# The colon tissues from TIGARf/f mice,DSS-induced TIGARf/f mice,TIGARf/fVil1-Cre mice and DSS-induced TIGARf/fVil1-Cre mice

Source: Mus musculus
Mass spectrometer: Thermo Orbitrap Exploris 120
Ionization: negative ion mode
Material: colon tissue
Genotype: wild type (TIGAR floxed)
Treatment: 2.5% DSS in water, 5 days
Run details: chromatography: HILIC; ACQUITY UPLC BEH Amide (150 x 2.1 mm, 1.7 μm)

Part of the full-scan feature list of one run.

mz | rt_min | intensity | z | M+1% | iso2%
203.0870 | 7.34 | 1.7e5 | - | - | -
904.1024 | 7.34 | 1.3e5 | - | - | -
83.0251 | 7.35 | 2.1e5 | - | - | -
613.0575 | 7.35 | 1.6e5 | - | - | -
228.0490 | 7.35 | 1.4e5 | - | - | -
112.9856 | 7.35 | 4.0e5 | - | - | -
444.0221 | 7.35 | 3.4e5 | - | - | -
93.0207 | 7.35 | 2.0e5 | - | - | -
635.0390 | 7.35 | 1.6e5 | - | - | -
422.0402 | 7.35 | 1.6e5 | - | - | -
73.0295 | 7.35 | 1.6e5 | - | - | -
398.1231 | 7.35 | 1.5e5 | - | - | -
651.0131 | 7.35 | 1.5e5 | - | - | -
253.0054 | 7.35 | 3.6e5 | - | - | -
459.9959 | 7.35 | 2.3e5 | 1 | 11 | 9
266.0048 | 7.35 | 1.8e5 | - | - | -
213.0129 | 7.35 | 1.5e5 | - | - | -
250.0309 | 7.36 | 6.1e5 | 1 | 9 | -
78.9590 | 7.37 | 2.5e5 | - | - | -
332.0340 | 7.38 | 1.7e5 | 1 | 10 | -
85.0043 | 7.38 | 7.4e5 | - | - | -
218.0064 | 7.38 | 1.3e5 | - | - | -
273.0381 | 7.40 | 3.6e5 | 1 | 7 | -
223.0201 | 7.43 | 1.3e5 | - | - | -
143.9915 | 7.43 | 3.4e5 | - | - | -
305.0231 | 7.43 | 1.5e5 | 1 | 11 | -
119.9470 | 7.44 | 1.9e5 | - | - | -
116.9286 | 7.46 | 3.1e5 | - | - | -
115.0037 | 7.47 | 3.6e5 | - | - | -
83.0251 | 7.47 | 1.7e5 | - | - | -
89.0244 | 7.47 | 3.5e5 | 1 | 5 | -
258.0731 | 7.49 | 1.4e5 | - | - | -
217.0080 | 7.49 | 7.1e5 | 1 | 5 | -
287.0497 | 7.49 | 4.7e5 | 1 | 10 | -
154.0121 | 7.49 | 2.1e5 | - | - | -
318.0183 | 7.49 | 1.6e5 | - | - | -
88.0404 | 7.50 | 9.0e5 | 1 | 4 | -
115.0037 | 7.50 | 4.4e5 | - | - | -
116.9286 | 7.50 | 3.4e5 | - | - | -
101.0244 | 7.50 | 2.7e5 | - | - | -
331.0136 | 7.50 | 2.5e5 | 1 | 10 | -
309.0317 | 7.50 | 1.7e5 | - | - | -
238.9896 | 7.50 | 1.5e5 | - | - | -
160.0615 | 7.50 | 4.5e5 | 1 | 8 | -
251.9892 | 7.50 | 1.3e5 | 1 | 10 | 8
236.0152 | 7.51 | 4.3e5 | - | - | -
83.0251 | 7.51 | 1.7e5 | - | - | -
71.0139 | 7.51 | 1.4e5 | - | - | -
239.1150 | 7.51 | 1.4e5 | 1 | 15 | -
198.0173 | 7.52 | 1.9e5 | - | - | -
116.9286 | 7.53 | 3.3e5 | - | - | -
112.0517 | 7.53 | 1.3e5 | - | - | -
89.0244 | 7.53 | 3.4e5 | - | - | -
83.0251 | 7.54 | 1.7e5 | - | - | -
93.0207 | 7.54 | 1.9e5 | - | - | -
78.9590 | 7.54 | 1.7e5 | - | - | -
225.0993 | 7.56 | 1.4e5 | - | - | -
116.9286 | 7.56 | 3.3e5 | - | - | -
112.0517 | 7.57 | 1.2e5 | - | - | -
101.0244 | 7.58 | 2.6e5 | - | - | -
115.0037 | 7.62 | 2.8e5 | - | - | -
101.0244 | 7.62 | 2.5e5 | - | - | -
307.1148 | 7.62 | 1.6e5 | - | - | -
346.0552 | 7.62 | 6.8e5 | 1 | 11 | -
119.9470 | 7.62 | 1.8e5 | - | - | -
93.0207 | 7.64 | 1.7e5 | - | - | -
386.0328 | 7.65 | 6.5e5 | 1 | 9 | 9
88.0404 | 7.66 | 3.6e5 | - | - | -
101.0244 | 7.66 | 2.3e5 | - | - | -
112.9857 | 7.67 | 3.4e5 | - | - | -
377.1132 | 7.67 | 3.1e5 | 1 | 14 | -
78.9590 | 7.68 | 1.8e5 | - | - | -
101.0244 | 7.69 | 2.4e5 | - | - | -
119.9470 | 7.69 | 1.8e5 | - | - | -
115.0037 | 7.72 | 2.6e5 | - | - | -
78.9590 | 7.72 | 2.1e5 | - | - | -
143.9915 | 7.74 | 3.4e5 | - | - | -
119.9470 | 7.75 | 1.6e5 | - | - | -
89.0244 | 7.77 | 3.4e5 | - | - | -
713.0338 | 7.78 | 1.6e5 | 1 | 22 | -
302.5336 | 7.78 | 5.6e5 | 2 | 21 | -
116.9286 | 7.78 | 4.0e5 | - | - | -
119.0170 | 7.78 | 3.7e5 | - | - | -
644.0309 | 7.78 | 3.3e5 | 1 | 23 | 12
710.0594 | 7.78 | 2.8e5 | 1 | 25 | 10
650.0382 | 7.78 | 2.7e5 | 1 | 21 | -
398.1233 | 7.78 | 2.6e5 | - | - | -
732.0416 | 7.78 | 2.3e5 | 1 | 27 | -
323.0287 | 7.78 | 2.1e5 | - | - | -
93.0207 | 7.78 | 1.8e5 | - | - | -
111.0201 | 7.78 | 1.6e5 | - | - | -
748.0154 | 7.78 | 1.3e5 | 1 | 26 | -
89.0244 | 7.79 | 3.6e5 | - | - | -
115.0037 | 7.79 | 3.5e5 | - | - | -
101.0244 | 7.79 | 3.4e5 | - | - | -
425.1229 | 7.79 | 1.5e5 | 1 | 22 | -
112.0517 | 7.79 | 1.2e5 | - | - | -
71.0139 | 7.79 | 1.4e5 | - | - | -
78.9591 | 7.79 | 2.5e5 | - | - | -
83.0251 | 7.79 | 2.0e5 | - | - | -
744.1051 | 7.80 | 2.6e5 | 1 | 27 | 7
684.0837 | 7.80 | 2.3e5 | 1 | 28 | 7
274.1046 | 7.80 | 1.4e5 | 1 | 10 | -
115.0037 | 7.81 | 3.1e5 | - | - | -
361.0662 | 7.82 | 1.6e5 | - | - | -
89.0244 | 7.85 | 3.2e5 | - | - | -
119.9470 | 7.87 | 1.7e5 | - | - | -
622.0671 | 7.87 | 1.6e5 | - | - | -
603.0747 | 7.88 | 3.3e5 | 1 | 20 | 6
503.1617 | 7.88 | 1.3e5 | 1 | 20 | -
566.1574 | 7.89 | 1.4e5 | 1 | 23 | -
621.0852 | 7.89 | 5.8e5 | 1 | 11 | -
89.0244 | 7.90 | 3.5e5 | - | - | -
547.1212 | 7.90 | 2.1e5 | 1 | 21 | -
161.9136 | 7.90 | 1.4e5 | - | - | -
613.1399 | 7.91 | 9.7e5 | 1 | 21 | 6
236.9879 | 7.91 | 6.6e5 | - | - | -
115.0037 | 7.91 | 6.2e5 | 1 | 6 | -
219.0510 | 7.91 | 3.8e5 | - | - | -
487.0998 | 7.91 | 3.5e5 | 1 | 20 | -
563.1235 | 7.91 | 1.9e5 | - | - | -
235.9916 | 7.91 | 1.8e5 | - | - | -
428.0262 | 7.91 | 1.6e5 | - | - | -
163.0248 | 7.91 | 1.4e5 | - | - | -
357.0061 | 7.91 | 8.6e5 | - | - | -
85.0043 | 7.91 | 7.9e5 | - | - | -
171.0064 | 7.91 | 3.7e5 | - | - | -
270.9316 | 7.91 | 3.6e5 | 1 | 15 | -
565.0918 | 7.91 | 2.5e5 | - | - | -
135.0299 | 7.91 | 2.1e5 | - | - | -
111.0088 | 7.91 | 1.8e5 | - | - | -
314.9654 | 7.91 | 1.7e5 | - | - | -
290.9676 | 7.91 | 1.7e5 | - | - | -
97.9593 | 7.91 | 1.5e5 | - | - | -
129.0194 | 7.91 | 1.3e5 | - | - | -
216.9094 | 7.92 | 1.1e6 | - | - | -
196.8855 | 7.92 | 9.2e5 | - | - | -
388.0550 | 7.92 | 8.6e5 | - | - | -
176.9336 | 7.92 | 3.9e5 | - | - | -
156.9269 | 7.92 | 3.8e5 | - | - | -
175.9369 | 7.92 | 3.1e5 | - | - | -
238.9055 | 7.92 | 3.1e5 | - | - | -
196.9232 | 7.92 | 2.9e5 | - | - | -
253.9144 | 7.92 | 2.6e5 | - | - | -
254.9112 | 7.92 | 2.6e5 | - | - | -
288.8880 | 7.92 | 2.4e5 | - | - | -
336.8589 | 7.92 | 2.3e5 | - | - | -
98.9644 | 7.92 | 2.1e5 | - | - | -
93.0207 | 7.92 | 2.0e5 | - | - | -
207.9921 | 7.92 | 1.8e5 | - | - | -
330.8922 | 7.92 | 1.8e5 | - | - | -
179.8825 | 7.92 | 1.8e5 | - | - | -
128.0354 | 7.92 | 1.7e5 | - | - | -
330.9967 | 7.92 | 1.7e5 | - | - | -
456.8078 | 7.92 | 1.6e5 | - | - | -
273.8831 | 7.92 | 1.5e5 | - | - | -
420.9957 | 7.92 | 1.3e5 | - | - | -
316.8825 | 7.92 | 1.3e5 | - | - | -
195.9058 | 7.92 | 9.3e5 | 1 | 8 | 4
134.8947 | 7.92 | 8.2e5 | - | - | -
272.8832 | 7.92 | 7.4e5 | - | - | -
196.8948 | 7.92 | 5.7e5 | - | - | -
88.9880 | 7.92 | 3.9e5 | - | - | -
89.0244 | 7.92 | 3.9e5 | - | - | -
260.8733 | 7.92 | 3.2e5 | - | - | -
200.9451 | 7.92 | 3.1e5 | - | - | -
288.9497 | 7.92 | 3.1e5 | - | - | -
192.9114 | 7.92 | 3.0e5 | - | - | -
136.8917 | 7.92 | 2.9e5 | - | - | -
196.9034 | 7.92 | 2.8e5 | - | - | -
210.9106 | 7.92 | 2.1e5 | - | - | -
312.8556 | 7.92 | 2.1e5 | - | - | -
158.9391 | 7.92 | 2.0e5 | - | - | -
238.8916 | 7.92 | 2.0e5 | - | - | -
94.9806 | 7.92 | 1.9e5 | - | - | -
176.8953 | 7.92 | 1.8e5 | - | - | -
181.9377 | 7.92 | 1.7e5 | - | - | -
138.9802 | 7.92 | 1.6e5 | - | - | -
117.9287 | 7.92 | 1.4e5 | - | - | -
309.8561 | 7.92 | 1.4e5 | - | - | -
240.8710 | 7.92 | 1.4e5 | - | - | -
310.8548 | 7.92 | 1.4e5 | - | - | -
276.8473 | 7.92 | 1.4e5 | - | - | -
358.8386 | 7.92 | 1.3e5 | - | - | -
180.8999 | 7.92 | 1.3e5 | - | - | -
101.0244 | 7.93 | 9.7e5 | 1 | 5 | -
115.0037 | 7.93 | 6.6e5 | - | - | -
236.9531 | 7.93 | 3.8e5 | - | - | -
103.0037 | 7.93 | 2.2e5 | - | - | -
156.9598 | 7.93 | 1.9e5 | - | - | -
200.9499 | 7.93 | 1.4e5 | - | - | -
279.0351 | 7.93 | 1.4e5 | - | - | -
112.9857 | 7.93 | 3.5e5 | - | - | -
282.9483 | 7.93 | 1.8e5 | - | - | -
300.0490 | 7.93 | 1.3e5 | - | - | -
143.9915 | 7.96 | 3.6e5 | - | - | -
305.0231 | 7.96 | 1.4e5 | 1 | 10 | -
119.9470 | 7.97 | 1.6e5 | - | - | -
89.0244 | 7.99 | 3.3e5 | - | - | -
555.0648 | 8.00 | 2.3e5 | 1 | 15 | -
